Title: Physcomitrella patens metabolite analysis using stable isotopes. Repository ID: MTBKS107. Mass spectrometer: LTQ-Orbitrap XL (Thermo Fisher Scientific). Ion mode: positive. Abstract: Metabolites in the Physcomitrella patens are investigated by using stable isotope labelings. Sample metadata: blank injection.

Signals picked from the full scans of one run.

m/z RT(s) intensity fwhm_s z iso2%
198.813 16 1.7e4 7 - -
488.822 16 1.6e4 11 - -
188.617 16 1.2e4 32 - -
472.676 18 1.5e4 18 - -
680.655 18 1.4e4 8 - -
188.599 18 1.4e4 8 - -
188.655 18 1.3e4 8 - -
188.659 18 1.2e4 8 - -
443.048 18 1.0e4 10 - -
188.596 18 1.0e4 10 - -
336.895 18 9.1e3 8 - -
578.116 20 1.6e4 13 - -
341.924 20 1.4e4 10 - -
205.017 20 1.2e4 6 - -
303.895 20 1.2e4 9 - -
205.969 20 1.2e4 8 - -
165.983 20 1.2e4 15 - -
658.366 20 1.1e4 18 - -
221.994 20 1.1e4 13 - -
457.196 20 7.5e3 18 - -
188.663 20 7.3e3 13 - -
361.078 22 1.5e4 11 - -
188.624 22 1.4e4 23 - -
558.088 22 1.1e4 7 - -
196.994 22 8.4e3 19 - -
111.984 22 7.2e3 48 - -
308.900 22 6.5e3 9 - -
267.978 22 6.0e3 15 - -
176.927 24 9.4e3 12 - -
318.887 24 8.5e3 10 - -
396.035 24 8.4e3 26 - -
852.560 24 8.2e3 14 - -
198.041 24 5.4e3 15 - -
264.004 26 1.2e4 12 - -
217.954 26 1.0e4 12 - -
185.985 26 5.9e3 43 - -
197.081 26 5.5e3 60 - -
293.855 29 1.5e4 14 - -
271.973 29 7.7e3 24 - -
360.150 29 6.5e3 24 - -
202.972 29 5.4e3 22 - -
277.061 29 4.4e3 17 - -
198.035 29 3.9e3 17 - -
258.886 31 1.1e4 48 - -
198.798 31 9.3e3 14 - -
241.002 31 7.0e3 26 - -
321.894 31 6.4e3 26 - -
275.938 31 5.3e3 29 - -
314.883 31 4.8e3 19 - -
158.954 31 3.7e3 26 - -
283.918 31 3.4e3 29 - -
145.930 34 1.3e4 50 - -
275.889 34 9.5e3 38 - -
182.982 34 8.3e3 19 - -
224.012 34 6.4e3 161 - -
197.980 34 5.6e3 41 - -
202.988 34 5.5e3 24 - -
111.968 34 5.0e3 26 - -
318.227 34 4.5e3 33 - -
611.161 34 4.5e3 24 - -
397.191 36 1.5e4 55 - -
425.222 36 1.5e4 12 1 -
155.003 36 1.5e4 70 - -
369.352 36 1.4e4 17 - -
466.249 36 1.2e4 14 - -
338.342 36 1.0e4 22 - -
824.771 36 9.1e3 12 1 -
864.802 36 7.9e3 9 - -
838.788 36 7.1e3 9 1 -
808.739 36 7.1e3 17 - -
810.755 36 6.9e3 21 1 -
404.816 36 6.5e3 50 - -
876.802 36 6.0e3 22 - -
334.222 36 4.1e3 115 - -
294.937 36 3.3e3 43 - -
225.987 38 1.5e4 62 - -
850.786 38 1.5e4 12 1 -
836.771 38 1.3e4 9 1 -
822.755 38 9.5e3 14 - -
848.771 38 8.8e3 14 1 -
878.818 38 7.4e3 19 1 -
820.739 38 7.0e3 12 - -
137.987 38 6.9e3 24 - -
862.787 38 5.7e3 12 - -
382.972 38 5.4e3 36 - -
110.522 41 1.3e4 17 - -
199.013 41 1.1e4 68 - -
321.882 41 7.2e3 41 - -
154.475 41 6.7e3 26 - -
168.484 41 6.3e3 48 - -
202.009 41 4.3e3 60 - -
155.993 41 3.7e3 28 - -
228.986 43 1.7e4 38 - -
170.469 43 1.3e4 31 - -
299.913 43 9.2e3 43 - -
408.788 43 7.2e3 36 - -
449.814 43 7.2e3 48 - -
320.874 43 7.1e3 36 - -
494.812 43 5.9e3 31 - -
160.965 43 5.0e3 33 - -
